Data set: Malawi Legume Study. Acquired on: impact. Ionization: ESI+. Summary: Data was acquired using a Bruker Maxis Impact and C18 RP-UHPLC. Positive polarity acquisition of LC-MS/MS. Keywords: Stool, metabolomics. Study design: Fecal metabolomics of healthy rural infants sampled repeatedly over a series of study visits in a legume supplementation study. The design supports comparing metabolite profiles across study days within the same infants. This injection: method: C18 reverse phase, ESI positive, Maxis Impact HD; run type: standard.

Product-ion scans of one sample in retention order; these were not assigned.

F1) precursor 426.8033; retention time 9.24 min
• 90.984[100]
• 133.005[6]
• 157.011[7]
• 158.973[11]
• 184.891[12]
• 190.900[11]
• 191.909[6]
• 205.205[6]
• 226.956[21]
• 244.837[6]
• 261.006[8]
• 270.899[7]
• 310.890[6]
• 385.238[8]

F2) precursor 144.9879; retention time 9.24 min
• 121.972[100]
• 123.969[4]
• 131.967[12]
• 144.987[22]

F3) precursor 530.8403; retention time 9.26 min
• 80.953[7]
• 90.985[22]
• 158.969[51]
• 163.001[8]
• 190.906[25]
• 191.908[10]
• 192.908[13]
• 226.957[100]
• 289.964[6]
• 320.867[6]
• 384.768[6]
• 460.149[6]
• 489.276[9]
• 530.833[6]

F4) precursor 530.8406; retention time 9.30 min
• 90.984[21]
• 140.072[4]
• 158.932[4]
• 158.971[24]
• 162.998[3]
• 190.906[15]
• 191.906[7]
• 192.898[4]
• 208.917[4]
• 226.954[100]
• 314.868[3]
• 360.974[4]
• 368.813[4]
• 392.881[4]

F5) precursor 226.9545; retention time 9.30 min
• 90.984[100]
• 117.985[11]
• 119.981[4]
• 143.091[4]
• 143.968[8]
• 158.969[30]
• 181.987[5]
• 186.098[4]

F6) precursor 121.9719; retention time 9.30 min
• 82.073[8]
• 121.972[100]

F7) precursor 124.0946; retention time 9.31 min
• 83.067[2]
• 84.050[1]
• 107.070[1]
• 115.970[2]
• 124.093[100]

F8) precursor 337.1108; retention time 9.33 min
• 80.955[8]
• 124.091[7]
• 161.116[10]
• 190.898[8]
• 196.095[7]
• 228.963[9]
• 241.047[6]
• 269.006[7]
• 272.966[6]
• 280.076[8]
• 289.000[7]
• 303.987[6]
• 309.095[6]
• 337.106[100]

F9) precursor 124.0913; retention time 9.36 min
• 83.066[1]
• 84.061[1]
• 97.080[1]
• 124.093[100]

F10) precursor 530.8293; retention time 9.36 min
• 81.047[4]
• 90.984[11]
• 158.967[17]
• 184.890[6]
• 190.906[17]
• 226.956[100]
• 227.963[7]
• 229.743[4]
• 266.156[4]
• 315.112[6]
• 326.217[4]
• 362.918[7]
• 528.414[6]
• 529.322[4]

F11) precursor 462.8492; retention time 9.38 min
• 82.947[8]
• 90.984[78]
• 152.975[8]
• 158.970[72]
• 185.891[9]
• 207.118[9]
• 226.954[100]
• 255.064[7]
• 258.895[7]
• 284.826[11]
• 303.824[8]
• 325.145[7]
• 346.787[12]
• 394.978[9]

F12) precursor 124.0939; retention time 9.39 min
• 83.069[1]
• 84.053[1]
• 84.088[1]
• 102.961[1]
• 124.093[100]

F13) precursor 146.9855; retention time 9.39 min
• 105.083[4]
• 105.961[3]
• 121.956[3]
• 121.973[6]
• 122.975[4]
• 123.970[100]
• 133.967[12]
• 146.987[26]

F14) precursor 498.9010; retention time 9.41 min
• 80.959[9]
• 90.982[48]
• 132.996[9]
• 184.783[10]
• 184.891[27]
• 226.957[100]
• 227.972[7]
• 244.117[9]
• 284.821[8]
• 323.144[7]
• 373.191[7]
• 388.853[8]
• 430.912[7]
• 496.358[10]

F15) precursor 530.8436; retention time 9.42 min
• 90.985[23]
• 91.989[4]
• 132.993[4]
• 158.970[17]
• 184.892[6]
• 192.906[6]
• 224.889[4]
• 226.955[100]
• 227.956[4]
• 294.950[6]
• 296.863[5]
• 326.869[5]
• 362.932[4]
• 529.341[4]

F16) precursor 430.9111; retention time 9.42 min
• 90.983[39]
• 158.970[18]
• 159.972[4]
• 165.902[4]
• 184.896[4]
• 226.954[100]
• 227.960[5]
• 317.988[5]
• 338.343[6]
• 340.274[8]
• 366.988[4]
• 390.936[4]
• 429.036[4]
• 429.302[6]

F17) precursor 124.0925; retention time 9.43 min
• 82.944[1]
• 83.068[4]
• 122.088[1]
• 124.093[100]

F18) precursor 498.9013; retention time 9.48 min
• 90.980[33]
• 109.107[11]
• 158.968[57]
• 184.891[13]
• 191.023[10]
• 208.966[9]
• 226.953[100]
• 226.987[11]
• 307.888[10]
• 320.871[30]
• 327.878[22]
• 330.989[9]
• 362.926[23]
• 496.337[16]

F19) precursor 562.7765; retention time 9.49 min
• 90.983[48]
• 158.969[96]
• 196.981[13]
• 200.957[22]
• 226.070[12]
• 226.957[100]
• 294.951[14]
• 299.307[13]
• 310.313[17]
• 352.811[12]
• 515.321[17]
• 559.510[23]
• 560.524[26]
• 560.570[12]

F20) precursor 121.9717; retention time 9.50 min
• 121.080[6]
• 121.939[5]
• 121.972[100]
• 122.029[8]
• 122.081[8]
• 122.104[12]

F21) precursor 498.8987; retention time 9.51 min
• 90.984[43]
• 158.969[56]
• 159.976[8]
• 163.000[10]
• 226.955[100]
• 250.889[7]
• 284.826[14]
• 284.908[9]
• 285.820[8]
• 294.937[12]
• 320.864[8]
• 362.932[22]
• 480.858[7]
• 495.559[10]

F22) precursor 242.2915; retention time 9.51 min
• 83.940[4]
• 85.109[13]
• 90.984[4]
• 107.973[10]
• 184.897[6]
• 208.183[4]
• 242.289[100]

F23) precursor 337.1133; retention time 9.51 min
• 101.077[50]
• 132.992[74]
• 158.973[59]
• 159.040[59]
• 165.930[56]
• 168.987[79]
• 191.980[59]
• 267.130[65]
• 268.955[62]
• 269.999[100]
• 274.129[79]
• 292.171[56]
• 334.103[50]
• 335.203[100]

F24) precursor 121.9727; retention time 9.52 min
• 83.067[7]
• 111.028[5]
• 121.972[100]

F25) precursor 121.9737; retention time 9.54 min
• 121.972[100]
• 122.075[5]

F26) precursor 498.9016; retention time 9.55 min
• 90.984[28]
• 158.969[46]
• 162.908[9]
• 181.096[7]
• 226.956[100]
• 241.048[7]
• 243.948[7]
• 294.885[7]
• 310.172[7]
• 320.868[9]
• 326.884[7]
• 362.932[16]
• 430.915[15]
• 496.323[12]

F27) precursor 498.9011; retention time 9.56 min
• 90.983[19]
• 91.987[4]
• 158.968[39]
• 162.912[5]
• 184.893[7]
• 208.802[5]
• 226.955[100]
• 284.821[6]
• 286.758[4]
• 294.945[9]
• 296.964[4]
• 362.892[5]
• 362.928[14]
• 430.912[5]

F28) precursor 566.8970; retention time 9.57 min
• 90.984[15]
• 158.970[45]
• 159.972[10]
• 184.892[11]
• 226.836[10]
• 226.954[100]
• 281.310[11]
• 282.284[27]
• 294.949[24]
• 362.924[34]
• 393.234[10]
• 429.204[10]
• 430.912[26]
• 565.047[19]

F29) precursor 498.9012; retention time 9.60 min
• 90.984[38]
• 158.969[45]
• 226.955[100]
• 243.952[5]
• 285.840[5]
• 330.937[5]
• 362.812[5]
• 365.023[5]
• 430.913[5]
• 432.898[5]
• 482.007[6]
• 495.585[5]
• 496.335[7]
• 496.879[6]

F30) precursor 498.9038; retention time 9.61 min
• 80.955[10]
• 87.052[7]
• 90.983[20]
• 158.967[68]
• 184.894[18]
• 200.980[7]
• 225.075[7]
• 226.956[100]
• 294.936[9]
• 320.881[13]
• 329.012[7]
• 362.928[19]
• 388.854[11]
• 433.130[8]

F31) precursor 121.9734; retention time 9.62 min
• 80.946[5]
• 98.953[7]
• 121.971[100]

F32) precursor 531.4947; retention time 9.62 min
• 90.969[3]
• 90.984[22]
• 158.969[17]
• 190.973[3]
• 226.954[100]
• 227.954[5]
• 277.312[3]
• 352.807[3]
• 362.930[11]
• 529.302[4]

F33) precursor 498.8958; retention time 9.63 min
• 82.955[7]
• 90.984[49]
• 108.994[6]
• 158.971[40]
• 160.974[6]
• 184.892[18]
• 203.128[7]
• 213.019[8]
• 226.953[100]
• 285.075[7]
• 294.947[6]
• 362.921[10]
• 496.564[9]
• 497.335[6]

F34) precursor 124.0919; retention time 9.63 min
• 82.073[1]
• 83.067[3]
• 84.061[2]
• 94.070[2]
• 107.066[1]
• 124.093[100]

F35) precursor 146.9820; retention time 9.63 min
• 121.971[5]
• 123.970[100]
• 133.966[17]
• 146.986[34]

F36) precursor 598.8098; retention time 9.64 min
• 90.984[39]
• 158.972[25]
• 203.049[7]
• 215.034[10]
• 226.955[100]
• 259.871[10]
• 294.940[21]
• 311.302[7]
• 362.934[37]
• 363.935[8]
• 394.893[10]
• 430.915[14]
• 469.886[7]
• 503.321[8]

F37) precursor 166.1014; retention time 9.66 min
• 120.984[10]
• 122.103[5]
• 124.093[59]
• 125.089[10]
• 125.119[12]
• 126.072[5]
• 148.097[5]
• 149.086[18]
• 166.105[100]

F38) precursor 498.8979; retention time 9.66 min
• 90.984[25]
• 158.971[30]
• 184.899[7]
• 215.116[6]
• 216.924[8]
• 226.954[100]
• 227.097[5]
• 227.953[10]
• 252.877[6]
• 268.260[5]
• 286.905[6]
• 294.941[18]
• 318.867[6]
• 362.934[23]

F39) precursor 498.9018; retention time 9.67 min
• 90.984[22]
• 158.968[30]
• 163.043[5]
• 184.892[5]
• 226.908[8]
• 226.956[100]
• 252.821[5]
• 264.935[4]
• 284.823[6]
• 320.865[5]
• 362.924[19]
• 363.944[5]
• 430.909[7]
• 497.244[4]

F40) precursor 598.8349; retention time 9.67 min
• 90.981[7]
• 158.941[6]
• 158.968[25]
• 161.084[6]
• 200.967[5]
• 226.956[100]
• 294.936[12]
• 309.120[5]
• 346.787[5]
• 351.237[6]
• 362.895[7]
• 362.924[19]
• 430.908[14]
• 511.399[6]

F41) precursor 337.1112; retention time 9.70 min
• 87.984[4]
• 169.043[5]
• 200.954[7]
• 241.012[3]
• 247.137[2]
• 268.966[5]
• 270.102[2]
• 271.095[2]
• 295.124[3]
• 321.139[2]
• 335.059[2]
• 335.172[5]
• 335.222[3]
• 337.107[100]

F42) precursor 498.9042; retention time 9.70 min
• 90.984[31]
• 158.970[40]
• 159.974[7]
• 161.025[4]
• 206.899[7]
• 226.955[100]
• 227.958[9]
• 320.880[4]
• 362.843[3]
• 362.927[14]
• 366.969[4]
• 430.914[6]
• 457.036[4]
• 497.306[7]

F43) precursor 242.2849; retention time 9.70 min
• 85.106[11]
• 174.978[5]
• 175.039[11]
• 175.959[5]
• 184.885[11]
• 184.986[5]
• 198.094[7]
• 213.978[4]
• 242.288[100]

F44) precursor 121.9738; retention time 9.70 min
• 107.067[9]
• 121.974[100]

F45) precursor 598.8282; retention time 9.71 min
• 90.984[14]
• 103.905[7]
• 158.971[52]
• 190.934[6]
• 226.955[100]
• 294.937[20]
• 326.909[10]
• 328.945[8]
• 346.788[8]
• 362.925[54]
• 362.966[6]
• 395.907[7]
• 408.937[7]
• 430.915[15]

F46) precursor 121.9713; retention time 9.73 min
• 103.961[4]
• 105.076[5]
• 121.970[100]

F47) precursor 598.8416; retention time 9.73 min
• 90.984[24]
• 158.969[17]
• 190.926[9]
• 226.921[13]
• 226.956[100]
• 228.966[9]
• 294.941[13]
• 312.335[7]
• 352.806[8]
• 362.930[41]
• 394.878[10]
• 430.909[18]
• 504.932[7]
• 555.375[8]

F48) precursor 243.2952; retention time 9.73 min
• 87.986[19]
• 107.974[100]
• 117.996[15]
• 134.108[36]
• 146.990[16]
• 171.984[16]
• 177.000[19]
• 192.879[18]
• 225.183[15]
• 240.729[16]

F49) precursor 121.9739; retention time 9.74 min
• 121.924[5]
• 121.974[100]
• 122.079[10]
• 122.098[7]

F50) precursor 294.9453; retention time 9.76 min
• 90.984[88]
• 158.970[100]
• 226.954[70]
• 227.959[8]

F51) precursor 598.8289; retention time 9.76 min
• 90.984[9]
• 158.969[30]
• 163.001[5]
• 226.953[100]
• 284.817[5]
• 290.983[4]
• 293.860[4]
• 293.882[4]
• 297.052[5]
• 326.950[6]
• 357.087[5]
• 362.929[21]
• 430.920[12]
• 534.935[4]

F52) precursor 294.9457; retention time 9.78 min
• 79.997[5]
• 90.984[100]
• 158.969[88]
• 159.955[4]
• 159.976[5]
• 182.968[4]
• 226.951[33]
• 226.989[4]
• 227.962[5]
• 293.199[5]

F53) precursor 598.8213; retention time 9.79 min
• 90.984[12]
• 158.969[41]
• 200.957[11]
• 216.934[6]
• 226.954[100]
• 229.012[5]
• 294.943[14]
• 336.930[6]
• 362.929[30]
• 363.940[6]
• 386.963[6]
• 430.916[11]
• 464.985[6]
• 530.940[5]

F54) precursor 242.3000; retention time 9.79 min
• 90.966[34]
• 90.983[100]
• 107.974[40]
• 115.969[52]
• 119.949[41]
• 146.964[33]
• 172.978[33]
• 200.120[41]

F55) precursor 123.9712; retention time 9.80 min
• 83.066[39]
• 108.067[17]
• 123.969[100]

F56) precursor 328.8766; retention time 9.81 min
• 90.983[100]
• 91.985[4]
• 125.138[6]
• 158.970[55]
• 190.909[6]
• 190.970[3]
• 192.902[9]
• 204.986[3]
• 221.799[4]
• 242.078[5]
• 247.859[3]
• 258.898[4]
• 286.968[5]
• 327.154[4]

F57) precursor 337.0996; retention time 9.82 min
• 101.076[64]
• 132.994[64]
• 135.121[79]
• 144.995[93]
• 200.966[96]
• 203.037[61]
• 208.079[79]
• 266.982[100]
• 268.956[79]
• 270.981[64]
• 308.319[79]
• 335.161[75]
• 335.227[64]

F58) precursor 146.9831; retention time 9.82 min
• 121.972[10]
• 122.974[5]
• 123.971[100]
• 124.968[4]
• 133.963[12]
• 146.985[39]

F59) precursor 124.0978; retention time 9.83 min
• 81.076[34]
• 83.068[100]
• 84.054[20]

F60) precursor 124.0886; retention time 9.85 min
• 83.065[100]
• 84.049[74]
• 93.873[65]

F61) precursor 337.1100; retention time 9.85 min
• 135.004[8]
• 151.082[9]
• 158.968[6]
• 169.099[5]
• 170.038[6]
• 200.048[6]
• 200.956[6]
• 206.898[6]
• 212.242[8]
• 226.955[19]
• 301.091[5]
• 308.125[7]
• 335.135[5]
• 337.107[100]

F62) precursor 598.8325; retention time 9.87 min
• 90.985[11]
• 140.087[6]
• 158.968[20]
• 159.976[13]
• 184.983[7]
• 200.959[7]
• 226.954[100]
• 294.941[11]
• 296.944[7]
• 362.846[7]
• 362.931[45]
• 545.489[6]
• 555.204[6]
• 596.381[9]

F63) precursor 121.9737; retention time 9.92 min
• 121.089[5]
• 121.972[100]
• 122.076[3]
• 122.109[5]

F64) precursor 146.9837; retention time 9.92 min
• 121.972[5]
• 122.976[12]
• 123.970[100]
• 133.966[11]
• 146.985[33]

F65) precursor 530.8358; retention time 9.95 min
• 90.983[16]
• 112.028[5]
• 158.972[32]
• 186.995[3]
• 226.862[3]
• 226.957[100]
• 228.959[3]
• 294.939[3]
• 362.927[6]
• 461.000[4]

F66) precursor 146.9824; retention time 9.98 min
• 121.970[8]
• 122.976[3]
• 123.970[100]
• 133.966[11]
• 146.985[40]

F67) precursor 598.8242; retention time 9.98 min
• 80.955[4]
• 90.985[19]
• 158.971[31]
• 226.956[100]
• 233.036[5]
• 294.105[4]
• 294.939[4]
• 309.120[4]
• 327.004[5]
• 337.109[4]
• 362.927[45]
• 391.855[4]
• 430.910[6]
• 553.951[4]

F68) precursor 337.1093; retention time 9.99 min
• 90.985[5]
• 132.993[4]
• 138.961[4]
• 160.116[4]
• 166.100[6]
• 187.008[4]
• 235.131[3]
• 266.980[4]
• 267.146[4]
• 335.218[6]
• 337.106[100]

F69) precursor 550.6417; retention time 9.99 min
• 82.953[30]
• 158.965[29]
• 211.019[27]
• 216.934[41]
• 218.924[21]
• 226.954[51]
• 243.946[25]
• 248.987[21]
• 280.916[38]
• 283.078[22]
• 297.344[23]
• 298.350[100]
• 482.198[21]
• 547.268[24]

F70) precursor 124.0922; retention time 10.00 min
• 82.072[1]
• 85.082[2]
• 121.972[1]
• 124.093[100]

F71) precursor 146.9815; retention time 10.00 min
• 121.972[6]
• 122.974[4]
• 123.970[100]
• 124.971[6]
• 133.966[14]
• 146.985[30]

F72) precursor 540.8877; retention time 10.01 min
• 80.954[9]
• 90.986[17]
• 142.964[11]
• 158.966[15]
• 200.957[100]
• 218.879[11]
• 226.952[29]
• 268.949[14]
• 272.981[12]
• 282.275[13]
• 283.272[9]
• 336.924[23]
• 421.899[9]
• 538.850[18]

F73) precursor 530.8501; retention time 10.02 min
• 90.984[25]
• 158.971[29]
• 159.978[3]
• 200.962[4]
• 226.956[100]
• 258.007[3]
• 294.945[3]

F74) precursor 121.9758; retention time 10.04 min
• 83.069[5]
• 121.972[100]

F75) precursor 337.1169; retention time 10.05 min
• 133.981[40]
• 158.965[63]
• 191.050[40]
• 193.126[68]
• 200.955[78]
• 252.993[68]
• 270.982[100]
• 327.159[55]

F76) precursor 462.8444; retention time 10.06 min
• 90.984[45]
• 91.986[4]
• 158.969[68]
• 181.920[4]
• 185.892[4]
• 189.033[4]
• 209.123[4]
• 226.954[100]
• 252.158[4]
• 259.003[4]
• 259.087[4]
• 326.951[4]
• 359.164[4]
• 393.211[5]

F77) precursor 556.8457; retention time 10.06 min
• 90.982[50]
• 158.970[82]
• 162.948[28]
• 184.983[28]
• 188.957[28]
• 200.964[48]
• 216.925[100]
• 226.962[49]
• 295.914[42]
• 363.909[31]
• 488.938[40]
• 553.649[38]
• 553.844[28]
• 554.396[38]

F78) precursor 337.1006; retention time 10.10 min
• 82.952[4]
• 90.990[5]
• 155.152[10]
• 182.907[9]
• 200.951[6]
• 202.047[5]
• 269.854[5]
• 270.003[4]
• 296.154[7]
• 335.252[4]
• 337.105[100]

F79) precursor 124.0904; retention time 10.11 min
• 83.070[4]
• 107.062[2]
• 124.093[100]

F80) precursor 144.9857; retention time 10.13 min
• 121.972[100]
• 123.971[4]
• 131.966[11]
• 144.987[23]

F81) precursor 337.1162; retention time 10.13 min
• 132.996[89]
• 140.977[72]
• 199.999[78]
• 200.865[69]
• 203.032[75]
• 208.979[100]
• 246.834[58]
• 268.143[69]
• 268.997[83]
• 290.059[69]
• 335.145[53]

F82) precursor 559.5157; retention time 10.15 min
• 90.984[28]
• 158.968[46]
• 226.953[44]
• 286.824[12]
• 286.915[13]
• 352.824[14]
• 352.900[14]
• 354.896[15]
• 402.905[11]
• 420.948[11]
• 422.974[12]
• 437.242[16]
• 459.011[12]
• 559.517[100]

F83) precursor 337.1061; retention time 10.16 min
• 90.983[14]
• 132.996[4]
• 135.006[14]
• 158.966[7]
• 170.973[4]
• 198.999[4]
• 200.980[4]
• 244.143[5]
• 254.118[3]
• 268.968[5]
• 268.999[9]
• 291.880[4]
• 333.911[4]
• 337.107[100]

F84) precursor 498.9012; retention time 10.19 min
• 90.984[18]
• 158.971[37]
• 226.955[100]
• 227.958[3]
• 294.936[5]
• 362.927[10]
• 496.354[3]

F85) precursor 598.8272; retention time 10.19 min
• 90.983[23]
• 92.990[6]
• 158.969[31]
• 226.925[15]
• 226.956[100]
• 227.957[10]
• 294.937[10]
• 295.956[5]
• 362.930[35]
• 428.998[6]
• 430.918[12]
• 462.888[6]
• 484.052[6]
• 596.345[5]

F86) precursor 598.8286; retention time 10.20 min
• 90.984[21]
• 158.968[31]
• 163.013[4]
• 173.085[3]
• 200.959[3]
• 226.955[100]
• 227.019[3]
• 274.924[3]
• 294.949[9]
• 336.927[4]
• 337.112[4]
• 362.932[23]
• 393.004[3]
• 430.911[8]

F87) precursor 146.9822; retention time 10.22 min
• 121.971[12]
• 122.968[4]
• 123.970[100]
• 133.964[10]
• 146.985[31]

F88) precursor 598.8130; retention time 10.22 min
• 80.957[9]
• 90.983[20]
• 149.132[5]
• 158.968[27]
• 200.956[6]
• 226.955[100]
• 294.892[6]
• 294.941[19]
• 326.930[8]
• 362.929[40]
• 364.921[5]
• 366.121[7]
• 430.913[13]
• 596.364[7]

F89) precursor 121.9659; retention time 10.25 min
• 80.952[100]

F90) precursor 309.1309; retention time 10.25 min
• 90.985[24]
• 107.974[10]
• 195.974[6]
• 221.082[5]
• 226.948[3]
• 237.122[4]
• 240.069[4]
• 240.963[7]
• 303.911[4]
• 307.126[4]
• 307.191[6]
• 309.133[100]

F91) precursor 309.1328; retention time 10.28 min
• 90.983[15]
• 106.960[7]
• 107.974[8]
• 132.988[6]
• 170.975[7]
• 175.040[10]
• 197.090[15]
• 235.133[8]
• 242.922[10]
• 243.024[10]
• 244.026[7]
• 261.997[8]
• 307.190[8]
• 309.134[100]
